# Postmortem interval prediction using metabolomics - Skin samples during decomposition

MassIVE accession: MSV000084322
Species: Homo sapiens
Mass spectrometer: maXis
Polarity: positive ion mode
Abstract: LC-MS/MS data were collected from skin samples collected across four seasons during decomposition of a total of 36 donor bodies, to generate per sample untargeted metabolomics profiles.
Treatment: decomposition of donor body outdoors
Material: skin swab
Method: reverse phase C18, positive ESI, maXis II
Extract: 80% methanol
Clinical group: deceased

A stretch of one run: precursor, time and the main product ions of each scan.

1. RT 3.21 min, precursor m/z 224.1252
109.1024,4 115.0303,5
121.0791,4 125.0975,4
133.0565,4 141.0838,3
143.0746,5 149.0720,4
163.1069,3 165.1001,5
167.1043,5 168.0381,4
177.0682,3 189.0924,4
197.0074,6 197.0738,5
205.1550,5 206.0639,5
206.1088,5 207.1374,11
208.1629,4 224.1249,100

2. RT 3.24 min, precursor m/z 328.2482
109.0417,3 149.0630,4
153.1249,4 182.0800,3
196.1053,3 226.1743,3
242.1576,3 252.1987,10
254.2139,6 268.2223,7
270.2043,28 271.2077,9
274.2142,3 292.2302,6
308.2000,5 309.0909,3
310.2294,10 311.2019,3
312.1915,4 326.1273,3
326.2076,5 328.2467,100

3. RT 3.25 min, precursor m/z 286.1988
85.0403,17 116.0678,31
117.0984,20 126.0593,19
142.0894,25 172.0671,20
174.0504,22 186.1137,20
195.0984,32 207.1454,20
222.1531,19 223.1726,18
227.0706,31 227.0940,23
227.1277,46 241.1382,20
251.1461,18 266.1968,28
267.1129,25 284.1709,29
284.2043,34 286.2018,100

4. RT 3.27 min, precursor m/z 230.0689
100.9906,12 105.0337,100
106.0395,19 149.0583,51
150.0135,8 150.0642,92
160.9901,34 163.0296,14
178.9985,12 181.0347,11
184.1351,10 197.0037,49
198.0191,9 207.0462,30
212.0604,14 212.0964,47
213.0979,20 214.9870,14
215.0195,59 216.0231,7
225.0627,14 230.0698,83

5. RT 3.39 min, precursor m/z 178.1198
105.0678,62 122.0977,100
130.1205,46 131.0885,43
175.0309,28

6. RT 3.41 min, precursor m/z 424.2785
119.0772,6 125.0970,5
137.0998,5 153.0877,5
156.0809,6 177.1335,6
200.1902,6 201.2017,8
209.1181,6 227.1150,6
231.1246,6 232.1410,6
289.1195,5 297.1772,5
310.2438,6 324.1672,6
378.2752,16 405.2430,7
407.2246,6 422.1846,7
422.2716,16 424.2727,100

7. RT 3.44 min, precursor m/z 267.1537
97.0655,7 105.0315,11
105.0655,17 133.0650,6
163.0362,8 192.0893,7
200.1952,6 205.0880,6
209.0654,7 211.0598,7
220.1375,6 221.1477,7
225.0162,8 225.0393,6
233.1184,6 234.1340,7
239.0172,6 249.1568,7
250.1352,8 251.0778,10
252.1777,7 267.1536,100

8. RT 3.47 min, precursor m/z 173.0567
91.0461,2 95.1043,1
109.0918,2 110.1046,2
127.0846,2 127.1137,2
149.0976,4 149.9762,2
154.1217,3 155.1042,5
156.1117,1 157.1076,1
173.0565,100

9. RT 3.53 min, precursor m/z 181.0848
85.0625,12 100.0754,17
105.0342,100 105.0709,14
123.0397,71 135.0699,13
135.1128,17 163.0726,23
163.1277,10

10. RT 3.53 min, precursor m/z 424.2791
186.1189,4 195.1172,4
199.0961,3 223.1210,4
225.1045,6 234.0758,4
247.0937,3 249.1009,4
265.1425,3 293.1267,3
358.2403,3 378.2799,13
379.2484,4 380.2474,3
405.2023,3 405.2754,3
407.2019,4 407.2874,3
409.2640,3 422.2702,12
422.3080,4 424.2773,100

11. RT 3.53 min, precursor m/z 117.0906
89.0573,15 117.0899,100

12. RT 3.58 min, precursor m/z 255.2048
81.0656,7 95.0822,5
100.1277,5 101.0603,6
107.0887,5 133.1017,5
137.0446,5 142.1252,6
149.0967,5 153.1364,5
176.1007,5 186.1152,5
209.1972,7 211.1314,9
212.2027,5 214.9917,5
219.2127,5 222.1501,5
233.0697,6 237.1326,5
238.1817,5 255.2057,100
